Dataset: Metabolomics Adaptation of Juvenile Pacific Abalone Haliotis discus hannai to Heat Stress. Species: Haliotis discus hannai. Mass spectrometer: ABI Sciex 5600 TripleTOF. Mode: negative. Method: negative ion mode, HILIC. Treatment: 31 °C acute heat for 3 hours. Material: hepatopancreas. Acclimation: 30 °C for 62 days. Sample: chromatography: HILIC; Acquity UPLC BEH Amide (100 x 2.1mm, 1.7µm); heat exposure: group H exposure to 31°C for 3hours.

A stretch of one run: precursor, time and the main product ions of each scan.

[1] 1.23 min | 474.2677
61.9899 20
113.0597 40
122.9778 60
124.0085 20
140.9862 20
163.0045 20
218.0516 20
261.0319 20
281.2506 100
283.2503 20

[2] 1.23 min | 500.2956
61.9855 16
115.0467 16
122.9793 8
124.0007 8
299.1676 23
307.2598 31
371.2271 16
438.2298 16
470.2576 100
474.2398 23

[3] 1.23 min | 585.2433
122.9731 18
283.0872 9
343.0523 18
386.1883 9
481.2061 27
509.1982 100
511.2107 27
541.2233 18
558.2045 18
558.3240 18

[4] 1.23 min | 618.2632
61.9888 16
84.0084 2
483.2243 23
489.2638 5
511.2076 100
533.2431 11
543.2424 22
555.2369 22
556.2440 3
587.2222 4

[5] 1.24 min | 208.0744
59.0137 8
60.0154 3
79.9574 100
80.9645 17
94.9804 3
100.0775 7
106.9800 22
122.9763 3
124.0070 12
142.0864 8

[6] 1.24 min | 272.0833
79.9574 33
80.9658 11
99.0063 11
122.9763 24
123.9788 11
164.0721 11
187.0327 11
188.0412 11
218.0414 100
245.0506 11

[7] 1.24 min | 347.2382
80.9658 21
122.9763 21
127.0758 21
159.1185 32
161.1279 21
188.1183 21
199.1402 21
267.1960 100
293.1700 43
311.1916 32

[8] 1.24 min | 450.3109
61.9866 52
79.9586 17
99.0105 52
122.9732 69
124.0085 35
147.0164 17
163.0351 17
194.0116 100
210.0276 17
406.1782 35

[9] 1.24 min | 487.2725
61.9877 12
99.0063 6
122.9732 12
124.0023 6
147.0130 6
164.0199 6
204.0365 6
339.1930 12
450.2821 19
472.2224 100

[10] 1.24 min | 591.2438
61.9888 5
122.9794 11
208.0608 11
472.2285 16
487.2488 16
489.2516 16
515.2510 16
533.2563 16
549.2499 11
555.2338 100

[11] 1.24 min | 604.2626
122.9810 19
503.2542 29
510.1979 38
511.2078 48
528.2092 29
542.2179 100
547.2394 38
555.2239 38
560.2319 38
564.2372 38

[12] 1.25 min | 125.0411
41.0047 3
42.0006 100
79.9599 4
81.9538 86
96.9767 2

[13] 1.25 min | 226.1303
41.9988 100
59.0158 67
61.9866 67
79.9599 67
80.9633 67
94.9790 100
96.0145 67
122.9716 100
140.9846 100
155.1182 67

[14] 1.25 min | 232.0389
61.9899 6
66.0325 14
78.0351 3
79.9574 7
80.9645 20
94.0296 65
96.0090 3
106.0286 8
106.9800 32
124.0383 100

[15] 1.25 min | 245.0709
41.0020 7
59.0115 7
79.9561 10
80.9645 17
81.9513 10
82.9632 7
96.9587 28
98.9560 100
124.0054 12
140.9629 27

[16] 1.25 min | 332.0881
79.9548 21
80.9620 16
109.0613 11
122.9700 51
124.0070 56
127.0504 11
164.0631 11
208.0649 16
224.1280 11
305.1501 100

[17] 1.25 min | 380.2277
61.9921 28
79.9586 42
80.9645 99
94.9845 28
106.9756 42
122.9732 100
124.0101 42
164.0055 28
234.0177 28
245.1694 28

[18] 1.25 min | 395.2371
59.0115 13
61.9877 19
94.9859 13
96.9587 13
99.0091 13
122.9716 89
124.0070 13
205.0133 100
227.2038 99
234.0177 13

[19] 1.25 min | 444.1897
61.9910 20
79.9574 100
94.9763 20
99.0007 20
122.9700 60
124.0117 40
140.9830 40
205.0133 40
290.0743 100
298.0774 40

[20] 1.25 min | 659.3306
41.9969 8
108.0086 4
122.9747 17
125.0341 100
444.2401 13
474.2370 8
489.2547 21
499.1988 8
533.2433 67
604.2314 8

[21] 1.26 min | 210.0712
42.0015 3
45.9957 2
61.9899 100
79.9574 3
81.9526 12
82.9620 2
108.9850 2

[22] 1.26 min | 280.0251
61.9888 19
79.9549 49
80.9633 49
106.9815 39
124.0055 39
133.9904 19
136.0052 39
166.0147 19
172.0788 100
177.0061 19

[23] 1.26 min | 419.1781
61.9888 67
99.0091 100
122.9779 100
184.0391 67
218.0892 67
260.1021 67
271.2266 67
347.1382 67
375.1475 67
389.1575 67

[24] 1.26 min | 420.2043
61.9911 80
63.9638 60
108.0087 100
122.9763 60
124.0039 60
175.1451 60
178.1203 40
205.1240 40
328.1909 60
356.2221 60

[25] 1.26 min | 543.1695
61.9855 4
79.9561 4
108.0087 4
122.9763 100
241.0044 4

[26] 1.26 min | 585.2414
75.0100 5
122.9763 5
147.0079 5
481.1941 24
482.2089 9
509.1891 100
511.2112 5
541.2271 17
543.2363 5
567.2189 5

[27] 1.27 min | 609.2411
483.2185 18
511.2143 100
527.2183 3
533.1949 7
543.2264 12
587.2261 8

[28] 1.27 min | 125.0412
42.0006 100
79.9599 4
81.9539 81
96.9767 2

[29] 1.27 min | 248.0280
61.9899 11
79.9561 32
80.9646 100
100.0410 11
119.9762 16
122.9779 16
124.0070 16
140.0701 16
166.0509 11
184.0009 45

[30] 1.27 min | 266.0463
79.9549 30
80.9646 15
94.9832 10
96.9601 15
119.9731 100
122.9779 25
124.0133 10
136.0102 15
162.0211 10
206.0085 10

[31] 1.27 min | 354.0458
59.0159 16
61.9899 16
79.9561 32
80.9620 48
94.9777 16
96.9560 16
122.9794 100
206.1276 32
208.0589 65
296.1880 32

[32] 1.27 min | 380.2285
61.9877 31
79.9599 47
80.9684 47
94.9832 31
106.9815 31
122.9763 100
124.0039 78
163.0029 31
178.0190 31
234.0135 78

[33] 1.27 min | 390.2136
61.9866 33
79.9612 67
80.9658 67
106.9829 67
122.9779 100
124.0086 67
148.0081 67
243.0156 67
244.0244 100
380.2163 67

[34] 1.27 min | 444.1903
61.9855 26
78.9116 13
79.9612 26
94.9805 13
122.9779 39
124.0086 39
140.9880 13
218.0124 26
290.0696 100
400.3227 26

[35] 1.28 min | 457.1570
61.9899 10
79.9561 19
99.0049 19
122.9748 100
153.9879 19
325.0923 19
383.2640 19
384.1504 19
389.1465 29
419.1527 29

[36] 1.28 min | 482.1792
61.9877 100
119.9762 17
122.9732 12
124.0117 12
124.9713 12
147.0097 6
173.0184 6
244.0047 6
254.0456 6
281.0953 6

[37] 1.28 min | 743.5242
61.9911 21
112.9970 21
117.9362 21
152.9955 25
255.2386 100
268.9379 25
277.2095 25
482.1965 25
533.2501 25
725.3883 25

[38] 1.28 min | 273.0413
41.9987 30
59.0136 42
79.9611 15
80.9670 15
96.9572 100
99.0076 33
125.0372 59
138.9744 30
165.0653 15
243.0132 35

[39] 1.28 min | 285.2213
59.0147 100
61.9877 15
79.9573 12
80.9645 9
99.0048 12
122.9746 55
201.0205 12
213.1469 12
225.1642 12
257.0083 39

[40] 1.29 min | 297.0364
79.9560 26
80.9632 8
99.0062 19
124.0069 37
149.9892 8
151.9992 8
173.0736 8
183.0089 25
205.0272 100
233.0597 51

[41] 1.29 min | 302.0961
73.0391 7
78.9152 17
79.9586 14
80.9670 17
124.0069 17
136.0740 14
177.0657 100
205.0252 14
244.0615 24
297.1486 14

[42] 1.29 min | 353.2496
99.0090 30
122.9731 100
125.0325 30
157.0846 30
163.1139 30
199.1361 30
223.1359 30
277.1718 40
295.1897 76
335.2161 30

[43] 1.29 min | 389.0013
41.9997 3
59.0180 7
61.9855 3
69.0314 3
94.9804 7
96.9586 18
122.9762 10
138.9694 10
243.0132 100
353.1992 7

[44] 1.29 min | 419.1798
41.9997 30
59.0115 30
61.9899 30
99.0090 30
113.0387 30
122.9731 100
147.0555 30
163.0422 45
260.1041 75
389.1405 45

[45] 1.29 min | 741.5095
122.9778 33
147.0078 67
255.2339 100
275.1937 100
347.1326 33
389.1432 33
411.1978 33
419.1149 33
419.2357 33
503.2255 33

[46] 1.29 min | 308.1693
79.9611 50
80.9645 75
96.9586 50
110.0246 75
111.0425 50
122.9715 75
124.0022 75
150.0185 75
196.1411 75
200.0076 100

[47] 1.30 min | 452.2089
61.9866 75
79.9535 25
96.9545 25
122.9715 50
203.0019 50
283.1013 50
321.0329 50
390.1835 100
406.0363 50
434.1765 50

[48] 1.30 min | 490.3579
61.9899 50
79.9586 50
80.9632 100
119.9746 50
122.9715 100
124.0038 100
124.9602 50
234.0068 100
240.9954 100
243.0220 50

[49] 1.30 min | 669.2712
96.9655 20
112.9999 40
122.9778 40
124.9712 20
140.9862 20
248.0204 20
480.1769 20
485.1785 20
511.1947 20
609.1982 100

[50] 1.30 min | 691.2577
61.9832 50
122.9762 50
243.0110 50
489.2700 50
511.1947 50
533.2755 50
535.1398 50
555.2335 50
565.2220 50
609.2155 100

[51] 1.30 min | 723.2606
78.9564 43
79.9598 50
94.9735 50
96.9545 43
112.9999 50
122.9762 100
534.2267 50
577.2394 50
609.2121 100
691.4610 100

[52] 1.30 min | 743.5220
243.9627 21
255.2316 100
256.2384 21
268.8869 21
277.1999 25
413.2122 50
418.6863 25
465.2699 50
487.2391 25
723.5039 50

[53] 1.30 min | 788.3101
61.9921 29
108.0115 29
124.9665 29
140.9895 29
232.0247 100
257.2314 33
505.2388 33
714.5017 33
729.4962 33
743.4887 100

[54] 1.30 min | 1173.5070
348.9757 10
406.7814 10
434.4254 10
434.8590 10
453.0983 10
555.2169 11
585.2112 100
587.2391 34
788.3576 11
788.4681 11

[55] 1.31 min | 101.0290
41.0092 100
42.0015 100
45.0051 86
55.0202 100
57.9926 100
71.0129 86
83.0516 86
83.9582 86
84.9578 100

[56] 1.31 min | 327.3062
85.0291 100
94.9804 100
99.0077 100
119.9762 100
122.9778 100
151.1118 100
185.0049 100
219.1696 100
239.2382 100
281.2837 100

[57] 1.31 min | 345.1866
59.0115 67
79.9536 67
80.9607 67
107.0512 67
109.0612 67
122.9763 67
124.0070 100
125.0074 67
136.0544 67
151.0531 67

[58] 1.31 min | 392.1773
59.0137 25
61.9899 100
79.9548 25
91.0555 25
94.9790 25
119.9746 25
122.9809 100
124.0085 75
127.0488 50
312.1418 75

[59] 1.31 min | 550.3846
61.9877 20
121.9871 10
122.9763 10
124.0070 20
470.2577 20
473.2245 50
477.2316 20
488.2512 100
506.2472 30
532.2475 20

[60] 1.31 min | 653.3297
96.9559 48
122.9716 48
243.0089 16
460.2217 16
473.2000 16
488.2698 48
489.2733 32
533.2498 100
549.2695 32
550.3569 48

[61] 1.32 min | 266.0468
59.0126 34
61.9932 17
79.9573 75
80.9683 17
96.9601 34
119.9777 100
122.9794 34
136.0085 34
149.0047 17
208.0608 26

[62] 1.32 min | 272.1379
61.9877 10
79.9573 14
80.9658 10
83.0183 10
94.9777 10
106.9785 10
119.9762 14
122.9747 52
218.0455 100
245.0571 14

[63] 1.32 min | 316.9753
41.9988 3
59.0137 5
61.9866 3
78.9203 3
91.0569 5
99.0133 5
122.9747 5
124.0070 5
232.0248 6
236.9981 100

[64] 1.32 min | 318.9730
59.0158 8
61.9910 6
79.9573 8
80.9165 10
83.0541 4
85.0291 4
122.9747 6
124.0054 28
237.0111 6
238.9991 100

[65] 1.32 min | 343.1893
59.0158 100
71.0153 67
73.0260 67
79.9536 67
80.9671 67
101.0216 100
122.9809 100
150.0237 67
197.1502 67
283.2693 100

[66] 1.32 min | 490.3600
61.9954 33
80.9721 33
111.0219 33
122.9763 100
218.0413 33
245.0088 33
282.0172 33
307.1959 33
326.1318 33
342.1966 33

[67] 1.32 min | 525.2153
61.9932 40
122.9747 100
140.9879 20
208.0547 20
232.0334 20
241.0021 20
243.0067 20
255.2250 40
332.2742 40
490.3276 100

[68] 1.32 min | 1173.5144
94.9777 21
122.9763 21
255.2497 21
281.9535 21
286.0149 21
315.0135 21
332.2690 25
525.2837 25
585.2183 100
587.2122 50

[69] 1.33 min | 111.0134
41.0047 20
42.0033 40
45.9937 17
50.0041 17
55.0149 20
64.0064 17
67.0216 17
76.9698 17
79.9560 100
95.9524 17

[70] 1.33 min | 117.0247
99.9255 100

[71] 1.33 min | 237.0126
59.0147 9
79.9572 35
80.9644 22
89.0258 12
95.0227 5
96.0460 15
111.9848 5
124.0068 100
150.0218 17
176.0013 28

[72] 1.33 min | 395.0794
59.0179 7
61.9887 7
79.9572 21
80.9682 14
94.9803 14
122.9761 100
124.0036 21
165.0092 14
205.0129 28
250.1516 14

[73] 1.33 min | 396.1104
61.9865 60
79.9585 60
80.9657 20
94.9803 40
97.0651 20
99.0145 20
106.0371 20
122.9745 100
124.0115 40
314.2054 60

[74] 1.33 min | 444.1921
59.0136 16
61.9898 24
79.9585 39
122.9745 24
124.0083 24
140.9894 24
208.0726 16
290.0666 100
298.0744 16
426.1492 16

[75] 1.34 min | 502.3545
61.9887 100
80.9669 20
122.9714 40
123.9864 20
147.0128 20
152.9935 20
178.9987 20
238.1913 20
309.2827 60
444.1564 60

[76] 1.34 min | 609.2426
75.0074 75
122.9776 100
243.0130 25
255.2202 25
309.2728 25
353.1857 25
463.0653 25
502.3396 25
511.2133 75
533.2036 75

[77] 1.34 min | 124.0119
61.9909 4
79.9572 100
80.9581 32

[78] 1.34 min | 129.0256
41.0011 67
41.9987 100
43.0019 29
51.9961 29
55.0222 67
67.0205 100
81.0340 67
85.9528 33
99.0117 33
126.9045 33

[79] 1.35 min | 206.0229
41.9987 5
59.0147 3
61.9865 5
79.9560 51
80.9657 55
98.0228 100
124.0068 5
136.0066 40
150.0235 15
164.0394 8

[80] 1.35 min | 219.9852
46.9979 21
57.9753 21
79.9572 43
80.9695 54
84.0057 21
99.0089 43
106.9827 32
111.9863 43
148.0557 32
205.1216 100

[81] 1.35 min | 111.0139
40.0234 21
41.0056 25
42.0005 50
46.0004 21
55.0222 25
58.9790 21
66.0005 21
78.9613 25
79.9585 100
95.9524 25

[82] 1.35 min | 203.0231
42.0014 2
46.0013 5
59.0136 100
68.0135 5
79.9560 21
95.0227 7
96.0433 7
122.9745 7
131.0491 5
176.0069 5

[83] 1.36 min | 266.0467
59.0147 20
61.9876 27
79.9585 33
80.9669 43
96.9613 20
106.9812 27
119.9760 100
122.9745 58
124.0068 50
136.0066 33

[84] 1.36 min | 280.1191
61.9920 33
79.9560 100
80.9138 100
106.9842 67
119.0251 67
119.9760 100
124.0130 67
172.0839 100
178.0074 67
250.1093 100

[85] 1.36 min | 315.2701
79.9560 40
80.9682 40
83.0502 40
91.0178 40
122.9745 60
124.0052 100
223.0350 60
255.2314 60
297.2428 100
313.2297 60

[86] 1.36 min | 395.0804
61.9854 22
79.9585 32
80.9631 32
96.9571 22
122.9776 100
124.0083 22
126.0085 22
162.0566 22
205.0190 22
277.1808 32

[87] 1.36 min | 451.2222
61.9898 8
122.9730 19
124.0021 15
147.0332 8
194.0113 8
225.1618 15
255.2404 11
282.1253 100
390.1748 19
434.1760 15

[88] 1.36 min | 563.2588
122.9730 40
124.0083 9
282.1230 9
386.1823 27
407.1949 9
475.2466 13
490.2087 13
491.2048 13
501.2346 16
519.2388 100

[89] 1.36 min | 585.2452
481.2055 21
509.1976 100
541.2194 13
563.2219 3

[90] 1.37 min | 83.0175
40.0199 100
41.0155 100
64.0075 29
65.0155 29
65.9993 29

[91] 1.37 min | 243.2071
59.0136 4
79.9585 12
80.9657 21
96.9599 100
99.0103 2
138.9693 42
153.0943 4
225.0058 11

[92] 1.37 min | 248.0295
58.0075 9
79.9585 18
80.9657 100
98.9544 9
119.9729 23
122.9745 14
123.9723 14
140.0681 14
141.0161 9
184.0025 54

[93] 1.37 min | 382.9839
61.9887 40
79.9597 40
96.9571 60
122.9808 100
124.0068 100
140.9827 40
203.0137 60
219.9793 60
236.9956 60
298.0720 40

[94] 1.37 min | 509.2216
59.0179 20
61.9876 60
79.9560 60
122.9792 100
124.9711 20
159.0260 60
163.0276 20
218.0389 20
220.0001 20
491.2173 40

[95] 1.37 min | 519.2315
61.9920 50
96.9599 50
116.9263 33
122.9776 33
124.0036 100
147.0128 17
153.0786 17
171.0991 17
208.0281 17
243.0130 33

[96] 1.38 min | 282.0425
59.0158 17
71.0116 13
79.9598 70
80.9632 56
96.9613 30
122.9777 13
124.0053 13
136.0067 91
150.0184 100
237.9897 21

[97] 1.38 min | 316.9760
41.9996 2
59.0147 2
78.9202 3
79.9560 3
80.9670 3
91.0541 4
96.9600 2
125.0418 3
194.9069 3
237.0000 100

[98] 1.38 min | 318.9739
59.0125 2
61.9887 5
78.9177 2
79.9610 4
80.9126 6
122.9761 2
124.0053 26
171.1065 5
237.0022 6
238.9989 100

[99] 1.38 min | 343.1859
59.0158 100
71.0507 67
79.9547 100
80.9644 67
87.0061 67
96.9586 100
101.0257 67
239.0054 100
283.2714 100
289.1794 100

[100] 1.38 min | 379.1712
79.9573 26
122.9730 100
152.9935 13
163.0026 38
165.0164 17
205.0150 22
247.0231 13
283.2643 50
319.0441 17
352.1381 17
